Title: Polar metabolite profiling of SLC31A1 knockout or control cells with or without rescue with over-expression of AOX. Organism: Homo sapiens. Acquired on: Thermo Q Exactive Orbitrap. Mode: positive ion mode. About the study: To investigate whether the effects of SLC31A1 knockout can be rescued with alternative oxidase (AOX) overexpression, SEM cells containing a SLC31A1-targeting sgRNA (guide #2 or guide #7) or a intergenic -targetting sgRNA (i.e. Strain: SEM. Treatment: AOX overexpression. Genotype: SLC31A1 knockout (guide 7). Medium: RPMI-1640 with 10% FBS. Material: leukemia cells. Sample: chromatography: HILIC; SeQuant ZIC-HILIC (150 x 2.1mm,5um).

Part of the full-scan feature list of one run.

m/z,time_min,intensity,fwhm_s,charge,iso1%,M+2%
297.060,10.12,5.4e4,63,-,-,-
172.116,10.12,4.6e4,96,-,-,-
290.269,10.12,4.4e4,11,-,-,-
270.059,10.12,4.4e4,8,-,-,-
179.064,10.12,4.1e4,29,-,-,-
134.118,10.12,4.0e4,26,-,-,-
187.071,10.12,3.9e4,11,-,-,-
246.061,10.15,1.4e5,27,-,-,-
514.120,10.15,4.3e4,23,-,-,-
170.118,10.15,4.0e4,249,-,-,-
139.018,10.15,3.7e4,28,-,-,-
358.097,10.17,2.4e5,30,-,-,-
349.053,10.17,2.0e5,11,-,-,-
204.050,10.17,1.7e5,14,-,-,-
137.046,10.17,1.2e5,12,-,-,-
353.107,10.17,1.1e5,30,-,-,-
206.066,10.17,9.2e4,33,-,-,-
318.080,10.17,8.6e4,62,-,-,-
186.197,10.17,3.8e4,15,-,-,-
247.044,10.17,3.8e4,18,-,-,-
251.041,10.17,3.6e4,9,-,-,-
132.102,10.17,3.3e4,31,-,-,-
114.055,10.17,3.3e4,29,-,-,-
379.026,10.17,3.2e4,11,-,-,-
460.109,10.17,3.0e4,18,-,-,-
264.071,10.20,2.2e5,21,-,-,-
401.070,10.20,1.7e5,26,-,-,-
209.003,10.20,1.4e5,24,-,-,-
449.089,10.20,1.2e5,134,-,-,-
335.097,10.20,1.0e5,49,-,-,-
236.076,10.20,9.9e4,62,-,-,-
344.058,10.20,4.5e4,21,-,-,-
234.077,10.20,4.3e4,27,-,-,-
529.082,10.22,7.7e4,26,-,-,-
418.096,10.22,7.0e4,92,-,-,-
425.092,10.22,5.9e4,61,-,-,-
390.063,10.22,5.2e4,44,-,-,-
277.139,10.22,4.5e4,8,-,-,-
423.052,10.22,3.9e4,9,-,-,-
329.047,10.22,3.5e4,8,-,-,-
538.141,10.22,2.9e4,23,-,-,-
262.103,10.25,6.0e4,21,-,-,-
355.065,10.25,4.8e4,124,-,-,-
387.052,10.25,3.9e4,24,-,-,-
456.134,10.25,3.0e4,6,-,-,-
130.086,10.25,2.9e4,12,-,-,-
433.094,10.27,2.7e5,49,1,18,-
221.077,10.27,1.3e5,14,-,-,-
368.081,10.27,8.1e4,61,-,-,-
421.095,10.27,6.2e4,58,-,-,-
150.998,10.27,5.7e4,15,-,-,-
182.078,10.27,4.5e4,29,-,-,-
158.081,10.27,3.5e4,24,-,-,-
524.124,10.27,2.9e4,26,-,-,-
194.066,10.27,2.8e4,9,-,-,-
146.045,10.27,2.6e4,11,-,-,-
314.108,10.30,2.3e5,43,-,-,-
431.078,10.30,2.0e5,35,1,17,-
402.123,10.30,4.7e4,15,-,-,-
409.112,10.33,3.8e4,14,-,-,-
180.045,10.33,3.8e4,24,-,-,-
488.003,10.33,3.7e4,11,-,-,-
142.026,10.33,3.1e4,9,-,-,-
149.060,10.33,3.0e4,11,-,-,-
438.122,10.33,2.9e4,6,-,-,-
390.102,10.35,1.0e5,61,-,-,-
346.039,10.35,8.9e4,11,-,-,-
868.131,10.35,3.9e4,9,-,-,-
135.102,10.35,3.8e4,18,-,-,-
468.133,10.35,3.5e4,14,-,-,-
331.001,10.35,3.4e4,24,-,-,-
482.114,10.38,8.4e4,20,-,-,-
112.050,10.38,7.8e4,14,-,-,-
485.053,10.38,5.9e4,17,-,-,-
314.074,10.38,5.9e4,15,-,-,-
248.087,10.38,5.4e4,17,-,-,-
160.133,10.38,3.5e4,21,-,-,-
110.060,10.38,3.0e4,21,-,-,-
335.073,10.40,2.6e5,12,-,-,-
277.102,10.40,2.4e5,9,-,-,-
319.076,10.40,2.1e5,9,-,-,-
164.103,10.40,2.0e5,9,-,-,-
303.081,10.40,1.8e5,6,-,-,-
213.087,10.40,9.4e4,11,-,-,-
405.113,10.40,7.7e4,20,-,-,-
243.026,10.40,7.7e4,15,-,-,-
283.019,10.40,6.1e4,18,-,-,-
141.066,10.40,5.2e4,138,-,-,-
113.071,10.40,3.4e4,8,-,-,-
294.227,10.40,2.8e4,14,-,-,-
442.118,10.43,1.5e5,79,-,-,-
369.052,10.43,1.0e5,14,-,-,-
304.102,10.43,4.9e4,14,-,-,-
357.055,10.43,3.9e4,8,-,-,-
171.186,10.43,3.8e4,294,-,-,-
340.122,10.43,3.4e4,20,-,-,-
126.128,10.43,2.6e4,9,-,-,-
319.063,10.45,2.7e5,56,-,-,-
408.112,10.45,1.7e5,62,-,-,-
317.047,10.45,1.6e5,34,-,-,-
489.084,10.45,1.2e5,17,-,-,-
484.129,10.45,1.1e5,37,-,-,-
354.102,10.45,6.2e4,69,-,-,-
618.146,10.45,5.4e4,21,-,-,-
281.026,10.45,4.6e4,9,-,-,-
386.093,10.45,4.5e4,15,-,-,-
494.113,10.45,4.5e4,11,-,-,-
230.027,10.45,3.9e4,15,-,-,-
345.042,10.48,2.6e5,14,-,-,-
389.070,10.48,1.1e5,67,-,-,-
245.027,10.48,5.4e4,15,-,-,-
540.157,10.48,5.3e4,21,-,-,-
429.062,10.48,4.4e4,76,-,-,-
360.054,10.48,4.0e4,23,-,-,-
445.058,10.48,3.9e4,12,-,-,-
84.064,10.48,3.6e4,133,-,-,-
285.093,10.48,3.0e4,6,-,-,-
227.183,10.48,3.0e4,15,-,-,-
223.075,10.50,2.2e5,14,-,-,-
545.112,10.50,4.8e4,20,-,-,-
232.043,10.50,4.6e4,78,-,-,-
467.101,10.50,3.5e4,12,-,-,-
512.160,10.50,3.1e4,18,-,-,-
152.071,10.50,3.1e4,214,-,-,-
370.133,10.53,1.8e5,14,-,-,-
415.084,10.53,1.5e5,17,-,-,-
184.049,10.53,1.1e5,15,-,-,-
363.032,10.53,9.8e4,14,-,-,-
440.102,10.53,7.7e4,43,-,-,-
505.118,10.53,4.5e4,108,-,-,-
420.112,10.53,4.1e4,28,-,-,-
346.056,10.53,3.4e4,9,-,-,-
326.047,10.53,3.2e4,15,-,-,-
526.140,10.53,3.0e4,21,-,-,-
227.055,10.56,2.6e5,15,-,-,-
289.054,10.56,2.3e5,32,-,-,-
259.045,10.56,1.7e5,29,-,-,-
274.056,10.56,1.5e5,21,-,-,-
424.107,10.56,1.1e5,92,-,-,-
598.141,10.56,4.4e4,15,-,-,-
193.013,10.56,4.0e4,6,-,-,-
245.076,10.56,3.8e4,23,-,-,-
146.045,10.56,3.7e4,6,-,-,-
382.095,10.56,3.5e4,14,-,-,-
460.077,10.56,3.2e4,18,-,-,-
304.066,10.58,3.2e5,21,1,14,-
261.072,10.58,2.5e5,14,-,-,-
301.053,10.58,1.8e5,18,-,-,-
167.034,10.58,1.7e5,21,-,-,-
200.056,10.58,1.2e5,14,-,-,-
403.084,10.58,1.1e5,93,-,-,-
171.005,10.58,9.3e4,11,-,-,-
182.045,10.58,8.4e4,26,-,-,-
318.092,10.58,6.4e4,12,-,-,-
392.968,10.58,5.5e4,37,-,-,-
321.081,10.58,5.2e4,63,-,-,-
323.060,10.58,5.1e4,29,-,-,-
189.039,10.58,4.0e4,18,-,-,-
151.039,10.58,3.7e4,41,-,-,-
210.040,10.58,3.7e4,15,-,-,-
388.029,10.58,3.5e4,6,-,-,-
400.107,10.58,3.3e4,35,-,-,-
305.049,10.61,2.6e5,26,-,-,-
261.060,10.61,2.4e5,24,-,-,-
363.091,10.61,2.3e5,61,-,-,-
426.123,10.61,2.2e5,82,1,19,-
312.092,10.61,1.7e5,41,-,-,-
338.071,10.61,1.5e5,31,-,-,-
271.044,10.61,1.3e5,26,-,-,-
265.055,10.61,1.2e5,14,-,-,-
282.082,10.61,9.1e4,20,-,-,-
225.039,10.61,8.7e4,20,-,-,-
287.039,10.61,8.5e4,26,-,-,-
377.070,10.61,8.1e4,92,-,-,-
139.039,10.61,7.3e4,27,-,-,-
300.092,10.61,7.1e4,46,-,-,-
307.076,10.61,7.0e4,20,-,-,-
334.076,10.61,6.2e4,41,-,-,-
183.029,10.61,6.0e4,40,-,-,-
332.060,10.61,5.4e4,58,-,-,-
211.024,10.61,5.2e4,23,-,-,-
384.112,10.61,4.2e4,115,-,-,-
268.967,10.61,4.2e4,44,-,-,-
179.034,10.61,3.9e4,23,-,-,-
414.950,10.61,3.6e4,18,-,-,-
169.013,10.61,3.0e4,11,-,-,-
219.050,10.63,3.1e5,12,-,-,-
411.112,10.63,3.1e5,34,-,-,-
447.018,10.63,2.6e5,15,1,14,-
441.065,10.63,1.8e5,23,-,-,-
277.055,10.63,1.5e5,41,-,-,-
279.070,10.63,1.5e5,56,-,-,-
213.039,10.63,1.3e5,21,-,-,-
458.022,10.63,1.2e5,12,-,-,-
476.033,10.63,1.2e5,14,-,-,-
446.021,10.63,7.3e4,12,-,-,-
286.055,10.63,6.8e4,17,-,-,-
196.060,10.63,6.0e4,18,-,-,-
173.044,10.63,5.8e4,20,-,-,-
247.045,10.63,5.5e4,20,-,-,-
195.029,10.63,5.5e4,23,-,-,-
333.081,10.63,5.2e4,35,-,-,-
351.009,10.63,5.2e4,18,-,-,-
205.082,10.63,4.6e4,12,-,-,-
554.008,10.63,4.2e4,8,-,-,-
209.044,10.63,4.0e4,67,-,-,-
496.110,10.63,3.8e4,14,-,-,-
153.018,10.63,3.8e4,35,-,-,-
203.056,10.63,3.6e4,11,-,-,-
360.092,10.63,3.6e4,20,-,-,-
376.095,10.63,3.5e4,11,-,-,-
468.114,10.63,3.3e4,14,-,-,-
154.050,10.63,3.1e4,32,-,-,-
252.993,10.66,2.6e5,47,-,-,-
249.108,10.66,2.3e5,6,-,-,-
276.071,10.66,2.2e5,71,-,-,-
303.081,10.66,2.0e5,17,-,-,-
366.064,10.66,1.7e5,27,-,-,-
350.070,10.66,1.6e5,59,-,-,-
277.102,10.66,1.6e5,8,-,-,-
258.061,10.66,1.3e5,29,-,-,-
239.066,10.66,1.3e5,6,-,-,-
246.985,10.66,1.1e5,32,-,-,-
265.103,10.66,9.8e4,23,-,-,-
468.999,10.66,7.7e4,12,-,-,-
310.076,10.66,7.5e4,57,-,-,-
168.011,10.66,7.3e4,37,-,-,-
448.119,10.66,7.1e4,21,-,-,-
303.070,10.66,6.0e4,90,-,-,-
462.992,10.66,5.8e4,37,-,-,-
241.033,10.66,5.4e4,21,-,-,-
462.978,10.66,5.2e4,9,-,-,-
388.086,10.66,5.1e4,86,-,-,-
297.021,10.66,4.9e4,17,-,-,-
376.085,10.66,4.9e4,14,-,-,-
229.034,10.66,4.6e4,21,-,-,-
320.059,10.66,4.6e4,43,-,-,-
480.988,10.66,4.5e4,11,-,-,-
195.077,10.66,4.4e4,12,-,-,-
444.079,10.66,4.4e4,9,-,-,-
482.996,10.66,4.3e4,9,-,-,-
295.084,10.66,4.1e4,24,-,-,-
443.080,10.66,3.8e4,12,-,-,-
349.087,10.66,3.6e4,20,-,-,-
128.071,10.66,3.5e4,166,-,-,-
125.023,10.66,3.5e4,20,-,-,-
455.121,10.66,3.4e4,35,-,-,-
149.117,10.66,3.0e4,28,-,-,-
273.037,10.68,2.8e5,17,-,-,-
201.040,10.68,1.2e5,21,-,-,-
155.034,10.68,1.1e5,23,-,-,-
345.080,10.68,9.2e4,55,-,-,-
383.117,10.68,8.0e4,40,-,-,-
348.091,10.68,8.0e4,41,-,-,-
200.041,10.68,7.8e4,15,-,-,-
185.044,10.68,7.8e4,23,-,-,-
313.029,10.68,7.5e4,12,-,-,-
241.067,10.68,5.9e4,31,-,-,-
137.023,10.68,5.3e4,35,-,-,-
175.071,10.68,5.0e4,8,-,-,-
506.112,10.68,3.9e4,64,-,-,-
313.052,10.68,3.6e4,40,-,-,-
454.997,10.68,3.5e4,11,-,-,-
165.018,10.68,3.3e4,11,-,-,-
95.060,10.68,3.0e4,38,-,-,-
365.106,10.71,1.2e5,32,-,-,-
464.101,10.71,6.7e4,14,-,-,-
291.047,10.71,4.2e4,8,-,-,-
231.061,10.71,3.4e4,9,-,-,-
141.018,10.73,3.2e5,15,-,-,-
295.065,10.73,2.8e5,14,-,-,-
426.068,10.73,6.4e4,21,-,-,-
331.076,10.73,3.4e4,9,-,-,-
358.075,10.73,3.3e4,14,-,-,-
589.043,10.76,1.9e5,14,-,-,-
231.050,10.76,1.0e5,24,-,-,-
387.033,10.76,8.9e4,26,-,-,-
180.050,10.76,6.2e4,14,-,-,-
351.031,10.76,5.4e4,18,-,-,-
458.130,10.76,5.0e4,9,-,-,-
398.071,10.76,5.0e4,24,-,-,-
358.133,10.76,4.7e4,15,-,-,-
611.020,10.76,3.1e4,8,-,-,-
391.043,10.78,6.6e4,14,-,-,-
508.002,10.78,5.7e4,17,-,-,-
567.060,10.78,5.1e4,12,-,-,-
291.070,10.78,3.0e4,14,-,-,-
399.103,10.81,6.2e4,18,-,-,-
286.076,10.81,4.7e4,18,-,-,-
253.032,10.81,4.0e4,9,-,-,-
541.141,10.81,3.1e4,11,-,-,-
381.081,10.84,2.2e5,23,-,-,-
97.028,10.84,1.4e5,18,-,-,-
468.004,10.84,1.0e5,18,-,-,-
634.996,10.84,6.0e4,14,-,-,-
442.964,10.84,5.2e4,14,-,-,-
438.122,10.84,3.3e4,29,-,-,-
448.972,10.86,8.1e4,17,-,-,-
523.129,10.86,7.6e4,61,-,-,-
809.006,10.86,6.6e4,11,-,-,-
176.038,10.86,5.0e4,11,-,-,-
464.974,10.86,3.9e4,12,-,-,-
346.056,10.86,3.7e4,15,-,-,-
218.046,10.86,3.3e4,8,-,-,-
463.071,10.89,2.9e5,17,1,15,-
280.066,10.89,1.5e5,17,-,-,-
463.107,10.89,1.2e5,46,-,-,-
480.097,10.89,9.2e4,23,-,-,-
404.059,10.89,7.7e4,35,-,-,-
335.072,10.89,5.3e4,12,-,-,-
164.055,10.89,3.4e4,12,-,-,-
290.269,10.89,3.3e4,172,-,-,-
158.081,10.89,3.1e4,40,-,-,-
533.113,10.89,2.7e4,24,-,-,-
485.053,10.91,1.2e5,15,-,-,-
370.096,10.91,1.1e5,29,-,-,-
134.045,10.91,8.0e4,14,-,-,-
292.066,10.91,6.5e4,32,-,-,-
164.128,10.91,4.3e4,40,-,-,-
316.065,10.91,4.1e4,107,-,-,-
95.060,10.91,3.5e4,8,-,-,-
563.119,10.91,2.9e4,8,-,-,-
333.086,10.91,2.7e4,12,-,-,-
177.051,10.94,1.4e5,12,-,-,-
768.060,10.94,5.8e4,9,-,-,-
199.032,10.94,3.6e4,8,-,-,-
207.124,10.94,3.2e4,130,-,-,-
538.084,10.94,3.0e4,6,-,-,-
303.047,10.96,2.1e5,17,-,-,-
386.046,10.96,1.9e5,15,1,22,-
333.042,10.96,1.8e5,41,-,-,-
343.039,10.96,4.9e4,11,-,-,-
247.056,10.99,1.1e5,11,-,-,-
452.102,10.99,8.4e4,103,-,-,-
394.095,10.99,5.2e4,60,-,-,-
374.091,10.99,4.9e4,47,-,-,-
464.138,10.99,4.5e4,34,-,-,-
229.045,10.99,4.4e4,12,-,-,-
321.057,10.99,3.9e4,9,-,-,-
142.050,10.99,2.6e4,15,-,-,-
475.068,11.01,2.8e5,17,1,21,-
524.124,11.01,2.1e5,17,1,23,-
375.052,11.01,8.6e4,28,-,-,-
491.043,11.01,5.5e4,14,-,-,-
538.141,11.01,4.8e4,58,-,-,-
129.066,11.01,3.2e4,21,-,-,-
234.077,11.01,2.8e4,11,-,-,-
531.097,11.01,2.8e4,9,-,-,-
435.075,11.04,1.3e5,40,-,-,-
375.113,11.04,6.7e4,15,-,-,-
498.145,11.04,6.5e4,25,-,-,-
319.112,11.04,4.7e4,12,-,-,-
137.023,11.04,3.3e4,20,-,-,-
179.034,11.04,2.8e4,11,-,-,-
193.134,11.04,2.7e4,12,-,-,-
330.081,11.06,6.6e4,21,-,-,-
462.145,11.06,4.2e4,11,-,-,-
253.034,11.06,3.6e4,8,-,-,-
491.103,11.06,3.0e4,110,-,-,-
204.087,11.06,2.9e4,89,-,-,-
489.127,11.06,2.9e4,23,-,-,-
227.184,11.06,2.7e4,14,-,-,-
243.050,11.09,2.6e5,14,-,-,-
381.042,11.09,2.5e5,15,-,-,-
181.008,11.09,2.3e5,43,-,-,-
388.144,11.09,1.8e5,15,-,-,-
325.076,11.09,1.7e5,17,-,-,-
299.037,11.09,6.7e4,63,-,-,-
503.102,11.09,6.6e4,64,-,-,-
463.088,11.09,4.6e4,14,-,-,-
457.058,11.09,4.1e4,26,-,-,-
263.087,11.09,3.9e4,17,-,-,-
386.092,11.09,3.7e4,43,-,-,-
425.083,11.09,3.5e4,8,-,-,-
175.181,11.09,3.3e4,18,-,-,-
149.071,11.09,3.1e4,37,-,-,-
744.079,11.09,3.0e4,9,-,-,-
126.128,11.09,3.0e4,234,-,-,-
350.155,11.12,1.2e5,11,-,-,-
470.079,11.12,1.1e5,14,-,-,-
412.107,11.12,7.6e4,51,-,-,-
343.053,11.12,6.8e4,12,-,-,-
404.080,11.12,3.8e4,11,-,-,-
408.005,11.12,3.7e4,25,-,-,-
98.096,11.12,2.8e4,26,-,-,-
222.113,11.12,2.6e4,17,-,-,-
121.028,11.12,2.4e4,14,-,-,-
381.102,11.14,7.7e4,77,-,-,-
265.055,11.14,7.1e4,14,-,-,-
112.050,11.14,5.4e4,8,-,-,-
549.109,11.14,3.8e4,130,-,-,-
223.024,11.14,3.4e4,11,-,-,-
310.112,11.14,2.5e4,31,-,-,-
430.089,11.17,4.6e4,15,-,-,-
542.116,11.17,4.0e4,23,-,-,-
95.060,11.17,2.5e4,11,-,-,-
149.117,11.17,2.4e4,21,-,-,-
426.006,11.19,2.2e5,15,-,-,-
330.029,11.19,9.4e4,34,-,-,-
288.071,11.19,9.3e4,20,-,-,-
